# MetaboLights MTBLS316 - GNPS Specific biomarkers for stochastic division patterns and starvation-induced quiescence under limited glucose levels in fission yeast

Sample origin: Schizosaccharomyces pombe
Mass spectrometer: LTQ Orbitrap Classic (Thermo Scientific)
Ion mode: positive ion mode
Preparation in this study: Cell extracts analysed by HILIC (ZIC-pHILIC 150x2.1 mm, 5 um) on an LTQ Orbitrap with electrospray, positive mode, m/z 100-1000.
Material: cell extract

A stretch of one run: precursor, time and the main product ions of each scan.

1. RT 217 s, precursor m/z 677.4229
(177.1143 | 5)|(197.0631 | 11)|(213.0538 | 5)|(257.0781 | 22)|(301.1048 | 33)|(337.3331 | 5)|(345.1307 | 25)|(363.1447 | 7)
(389.1570 | 14)|(407.1689 | 11)|(433.1837 | 5)|(451.1937 | 7)|(495.2192 | 100)|(575.0078 | 4)

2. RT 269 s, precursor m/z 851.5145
(261.9885 | 5)|(394.2356 | 20)|(412.2466 | 78)|(422.2684 | 31)|(440.2778 | 100)|(515.3443 | 11)|(592.7456 | 5)|(844.2391 | 4)

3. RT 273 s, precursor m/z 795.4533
(366.2048 | 24)|(384.2149 | 74)|(394.2355 | 30)|(412.2466 | 100)|(426.2643 | 5)|(487.3147 | 9)|(515.3455 | 8)

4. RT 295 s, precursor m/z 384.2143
(109.9967 | 11)|(122.8876 | 4)|(184.0735 | 100)|(197.0584 | 8)|(307.1307 | 39)

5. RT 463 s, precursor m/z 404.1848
(109.9998 | 13)|(120.0517 | 16)|(148.9979 | 5)|(156.9821 | 4)|(166.0835 | 6)|(197.0596 | 13)|(215.1843 | 5)|(239.1061 | 100)
(354.1912 | 5)

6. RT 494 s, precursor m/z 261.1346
(75.9898 | 6)|(86.0107 | 7)|(109.9999 | 17)|(128.0350 | 7)|(140.0704 | 100)|(187.8035 | 7)|(197.0594 | 13)|(219.0477 | 6)
(225.0703 | 12)|(237.2860 | 6)

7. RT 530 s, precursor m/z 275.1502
(83.0904 | 6)|(110.0010 | 15)|(115.1412 | 5)|(125.9373 | 5)|(142.9851 | 6)|(154.0860 | 100)|(160.0247 | 5)|(165.9190 | 6)
(197.0606 | 14)

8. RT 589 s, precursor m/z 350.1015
(110.0016 | 11)|(165.7946 | 5)|(180.8528 | 5)|(197.0581 | 10)|(197.1537 | 6)|(203.0485 | 100)|(221.0598 | 22)|(264.1404 | 4)
(283.0852 | 5)

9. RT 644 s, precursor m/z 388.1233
(110.0022 | 16)|(124.0391 | 15)|(130.9515 | 5)|(146.1221 | 5)|(189.9995 | 5)|(197.0569 | 13)|(215.9459 | 5)|(256.0815 | 100)
(263.2207 | 5)|(301.9932 | 5)

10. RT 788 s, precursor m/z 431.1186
(110.0040 | 14)|(112.9136 | 4)|(197.0587 | 10)|(198.0527 | 26)|(201.9670 | 5)|(216.0631 | 100)|(225.1478 | 5)|(321.9874 | 5)

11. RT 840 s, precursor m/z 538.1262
(197.0624 | 11)|(198.1383 | 5)|(227.7374 | 5)|(231.0423 | 17)|(306.0577 | 35)|(317.0263 | 15)|(334.0522 | 100)|(377.6654 | 5)
(384.2330 | 5)|(404.9177 | 6)|(409.0847 | 40)|(409.9603 | 5)|(451.8643 | 5)|(497.4045 | 5)

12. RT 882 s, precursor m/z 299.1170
(110.0051 | 13)|(121.0758 | 100)|(197.0646 | 13)|(234.2063 | 5)|(259.9084 | 5)|(274.9907 | 6)|(277.7985 | 5)

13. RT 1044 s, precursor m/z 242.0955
(66.0299 | 5)|(71.0688 | 6)|(101.9862 | 6)|(110.0058 | 11)|(110.0801 | 5)|(120.8689 | 5)|(121.0759 | 100)|(197.0647 | 19)

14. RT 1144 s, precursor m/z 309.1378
(110.0061 | 17)|(188.0742 | 100)|(192.0267 | 8)|(197.0645 | 19)|(240.1656 | 7)

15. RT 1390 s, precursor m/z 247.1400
(63.0738 | 6)|(78.0845 | 5)|(84.0575 | 5)|(110.0057 | 15)|(119.9796 | 5)|(147.8253 | 5)|(153.8546 | 6)|(160.0119 | 6)
(170.1614 | 6)|(175.1189 | 100)|(181.1194 | 7)|(197.0567 | 13)|(210.8801 | 6)|(226.9070 | 6)

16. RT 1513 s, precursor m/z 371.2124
(105.0112 | 8)|(107.0882 | 7)|(110.0061 | 15)|(113.9618 | 6)|(173.8393 | 6)|(179.0900 | 37)|(197.0498 | 18)|(197.1009 | 100)
(204.1733 | 7)|(248.9639 | 7)|(293.0213 | 6)
